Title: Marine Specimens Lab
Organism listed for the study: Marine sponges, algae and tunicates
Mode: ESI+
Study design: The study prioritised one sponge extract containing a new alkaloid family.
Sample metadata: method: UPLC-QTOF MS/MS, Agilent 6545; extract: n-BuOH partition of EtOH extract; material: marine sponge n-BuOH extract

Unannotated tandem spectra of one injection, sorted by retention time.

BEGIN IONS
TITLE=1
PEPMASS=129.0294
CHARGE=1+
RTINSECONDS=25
51.9957 7
55.9021 5
56.0182 11
57.9979 100
58.0346 34
65.0097 4
77.0050 2
89.0000 3
117.0182 6
END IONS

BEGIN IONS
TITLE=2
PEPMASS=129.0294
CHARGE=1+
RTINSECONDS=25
50.9965 9
51.0038 2
51.9966 5
55.9037 16
57.9991 100
58.0348 71
77.0082 9
103.0194 8
END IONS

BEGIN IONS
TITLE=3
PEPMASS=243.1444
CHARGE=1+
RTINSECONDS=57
53.0307 5
53.9916 14
55.0239 16
57.0372 25
57.0611 17
58.0213 22
67.0215 100
68.0255 13
69.0617 30
70.0202 8
77.0301 5
81.0511 6
83.0137 8
84.0383 4
85.0214 8
86.0870 56
87.0864 4
91.0465 13
92.0407 4
93.0473 5
108.0037 5
111.0095 17
112.0060 3
118.0563 3
129.0232 15
135.0200 2
152.0335 23
157.0273 3
167.0515 4
186.0441 7
192.0847 5
216.0909 3
END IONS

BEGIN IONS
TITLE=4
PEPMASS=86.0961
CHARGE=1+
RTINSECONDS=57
56.0358 100
58.0484 27
58.1385 2
END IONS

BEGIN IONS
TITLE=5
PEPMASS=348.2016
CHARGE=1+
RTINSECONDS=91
55.0156 2
55.0527 3
67.0532 3
69.0335 3
69.0431 3
70.0626 2
83.0474 4
93.0697 3
94.0702 2
95.0825 3
105.0695 2
112.0462 3
139.1113 2
140.0670 2
155.0853 2
167.0613 2
167.0895 2
178.0489 3
182.1013 3
195.0749 13
210.0973 100
211.1009 13
END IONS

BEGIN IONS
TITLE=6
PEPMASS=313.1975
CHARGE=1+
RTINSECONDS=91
57.0427 29
58.0255 2
59.0584 100
67.0515 7
69.9904 5
70.0689 3
71.0833 29
72.0429 6
75.0544 4
83.0215 6
85.0843 3
86.0562 3
89.1125 3
96.0427 3
111.0169 13
112.0472 10
112.1134 2
113.1030 2
115.0878 3
128.0439 55
129.0434 5
132.0525 3
139.0831 3
141.1014 3
142.0562 5
144.0525 6
152.0437 9
159.1195 3
161.0969 4
169.0700 5
180.0992 3
198.1293 4
199.1305 4
208.1029 4
225.1311 4
244.1270 2
END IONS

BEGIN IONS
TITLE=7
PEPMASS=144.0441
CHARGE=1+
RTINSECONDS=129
59.0727 2
63.0203 59
64.0225 5
65.0375 4
84.0755 4
89.0357 100
90.0380 15
116.0465 12
117.0534 2
128.0570 3
END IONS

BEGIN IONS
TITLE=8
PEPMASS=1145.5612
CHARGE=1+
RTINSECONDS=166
126.0622 1
166.0955 1
272.1612 1
320.0940 1
498.2531 1
499.2799 1
525.4686 2
569.9641 1
581.2640 1
598.3020 1
662.3659 1
739.2744 1
749.3398 1
762.3607 1
923.4960 1
1055.4106 1
1102.5435 1
1127.5796 1
1128.5627 1
1145.5657 100
END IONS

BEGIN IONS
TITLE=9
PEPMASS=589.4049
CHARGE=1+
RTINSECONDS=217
71.0843 10
75.0413 8
89.0580 11
90.0610 6
95.0846 11
100.1158 8
101.0685 8
107.0460 17
109.0279 12
109.0981 9
111.0807 6
115.0357 13
126.0290 7
130.1236 12
137.0421 13
142.0818 10
146.1083 9
147.0746 8
150.0349 7
151.0016 8
163.1149 7
164.1523 7
186.0662 8
191.9825 8
203.0974 6
203.1422 6
210.0914 6
210.1646 7
240.1452 7
270.0930 7
316.2663 9
430.2716 7
439.2778 10
504.3947 6
557.3727 7
589.4056 100
END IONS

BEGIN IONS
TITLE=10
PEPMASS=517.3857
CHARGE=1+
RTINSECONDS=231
55.0160 53
55.0532 75
67.0539 46
69.0692 42
71.0474 65
83.0815 100
85.0991 37
87.0434 40
94.0703 38
95.0488 42
95.0845 89
96.0873 60
102.1327 47
109.0977 35
113.0924 60
115.0814 35
117.0671 61
121.0634 35
129.0876 44
133.0660 37
133.0897 36
133.1029 48
141.1248 62
142.0756 50
154.0921 38
155.0105 34
157.0970 33
159.0281 73
160.0925 54
165.1277 39
169.1028 33
241.1884 38
373.3639 43
401.2778 33
416.2499 38
500.3324 47
END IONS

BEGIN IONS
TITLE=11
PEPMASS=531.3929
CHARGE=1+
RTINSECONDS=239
60.0819 39
69.0317 54
79.0517 52
80.0201 81
93.0679 79
96.0805 47
100.1104 39
107.0106 45
108.0799 46
109.0270 54
109.1019 96
110.0319 79
124.0272 37
125.0753 84
131.0838 63
134.0643 42
136.1219 53
141.0736 67
145.1031 42
151.0332 88
179.0665 62
203.1355 81
206.0472 48
220.0504 40
235.0911 66
249.1047 43
287.1883 53
303.2313 40
387.2811 64
402.3672 68
411.2813 53
430.2634 52
431.2947 45
432.2678 74
505.2529 59
531.3994 100
END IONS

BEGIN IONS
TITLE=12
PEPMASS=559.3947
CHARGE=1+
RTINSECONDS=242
57.0708 25
67.0597 16
71.0847 13
81.0687 18
94.0248 29
95.0841 28
96.0903 16
99.0442 13
107.0848 25
109.1031 22
110.0351 17
112.0519 29
115.0756 20
122.0550 16
123.1191 14
133.1024 17
136.0866 18
143.0622 13
147.0200 19
149.1306 14
154.1204 18
162.1018 15
172.0279 16
181.1288 13
197.1270 19
223.0908 21
263.1156 16
340.2307 19
345.2743 19
347.2235 13
377.2331 12
412.2682 14
481.3643 15
515.4167 22
516.4252 13
559.3931 100
END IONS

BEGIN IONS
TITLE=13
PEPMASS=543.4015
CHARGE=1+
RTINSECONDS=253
79.0507 4
95.0887 2
106.0354 12
107.0491 3
170.1949 2
178.0975 1
184.2087 5
203.1349 3
205.0898 4
230.1184 1
233.1191 1
234.1210 2
261.2267 2
319.2817 8
357.2688 5
387.3230 2
429.2943 2
440.5309 1
455.4069 1
515.3659 2
525.4047 2
526.3800 3
526.4929 3
543.4002 100
END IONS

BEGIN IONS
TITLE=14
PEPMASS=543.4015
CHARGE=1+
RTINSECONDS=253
95.0842 2
179.0686 3
223.0583 2
230.1543 3
238.1594 2
317.2130 9
352.1895 1
357.2822 5
387.3121 8
497.3207 6
497.3530 2
525.3910 6
526.3878 5
543.4066 100
END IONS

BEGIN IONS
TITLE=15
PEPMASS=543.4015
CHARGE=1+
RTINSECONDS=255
85.1055 5
95.0469 25
106.0372 15
113.0588 7
137.0545 4
138.0899 10
147.0770 19
159.1138 12
170.1913 3
171.1151 11
191.1028 7
233.1875 5
249.1370 8
250.2082 6
277.2515 5
360.3015 3
383.2336 6
387.2961 4
413.2310 6
473.3888 3
499.3982 7
500.4869 7
543.3953 100
END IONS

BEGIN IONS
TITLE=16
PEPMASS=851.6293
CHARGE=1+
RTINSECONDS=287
59.0540 1
67.0543 1
86.0927 2
102.1299 2
132.0983 1
155.1052 1
165.0878 1
199.1124 1
204.0806 1
244.0734 2
249.1439 2
279.9337 2
304.2917 2
337.2477 2
347.2379 1
348.2146 1
352.1964 1
375.3039 1
379.2797 1
400.2202 1
425.3522 2
437.1748 1
444.4242 2
448.3379 2
483.3045 1
527.3418 1
540.3896 1
541.3052 2
541.3693 1
616.5583 1
648.5511 1
649.5709 1
681.4244 1
685.4363 1
796.6021 1
851.6337 100
END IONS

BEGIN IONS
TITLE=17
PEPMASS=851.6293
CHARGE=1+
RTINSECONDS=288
83.0828 1
213.1250 2
226.0629 1
238.1442 1
246.0793 1
252.1591 1
375.2134 1
423.3219 1
480.2925 1
625.4030 1
630.5276 1
649.5711 1
683.4436 1
731.5717 1
732.6091 1
833.6097 1
851.6350 100
END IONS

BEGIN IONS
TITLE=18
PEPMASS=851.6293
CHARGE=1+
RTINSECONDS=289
59.0468 1
169.1328 1
183.1685 1
245.0827 1
255.2280 1
267.1345 1
290.1077 2
429.4823 1
495.2889 1
513.3173 1
516.3715 1
630.5532 1
648.5364 1
649.4177 1
731.5854 1
756.5140 1
793.5624 1
847.6998 1
851.6339 100
END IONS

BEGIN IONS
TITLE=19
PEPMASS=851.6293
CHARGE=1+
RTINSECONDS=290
133.1048 1
139.0407 1
143.0876 1
154.0522 1
165.0625 1
204.0802 1
226.0701 1
227.1473 1
265.0954 1
291.2201 2
357.1264 2
420.9459 1
431.2934 3
444.3068 1
513.3154 2
567.4200 1
630.5452 1
644.4882 1
649.5453 1
683.4280 2
792.5678 1
813.6278 1
822.9962 2
847.2672 1
847.8798 1
851.6326 100
END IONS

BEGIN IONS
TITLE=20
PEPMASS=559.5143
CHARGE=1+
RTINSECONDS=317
57.0705 4
69.0706 4
147.0785 5
154.0771 3
226.1237 3
257.1099 5
260.2057 1
282.2679 2
427.3160 2
559.5170 100
END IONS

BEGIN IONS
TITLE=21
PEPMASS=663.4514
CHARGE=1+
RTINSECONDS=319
57.0696 23
87.0440 3
327.0762 12
383.1385 22
384.1389 4
439.2022 54
440.2054 14
441.2028 5
495.2643 100
496.2697 34
497.2644 6
497.2917 4
551.3258 20
552.3238 10
553.3384 3
END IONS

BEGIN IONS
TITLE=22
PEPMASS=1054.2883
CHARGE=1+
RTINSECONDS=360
71.0831 9
73.0492 11
109.1053 9
115.0751 10
118.0840 8
147.0653 16
207.0293 19
208.0343 6
221.0821 88
222.0830 12
223.0744 22
266.9903 14
281.0529 74
282.0509 25
283.0409 9
295.0988 30
297.1044 7
298.1000 6
300.0501 11
341.0140 25
342.0333 6
343.0191 19
355.0681 100
356.0677 35
357.0670 18
369.1210 20
372.1436 6
415.0323 18
429.0844 26
430.0848 22
431.0889 10
503.1027 18
504.1013 7
505.1036 11
543.3818 7
810.5526 7
END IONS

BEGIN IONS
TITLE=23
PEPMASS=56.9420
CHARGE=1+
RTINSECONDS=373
55.9347 100
56.9410 9
END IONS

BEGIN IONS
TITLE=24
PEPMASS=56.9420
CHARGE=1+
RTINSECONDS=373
55.9348 100
56.9412 10
57.3695 1
END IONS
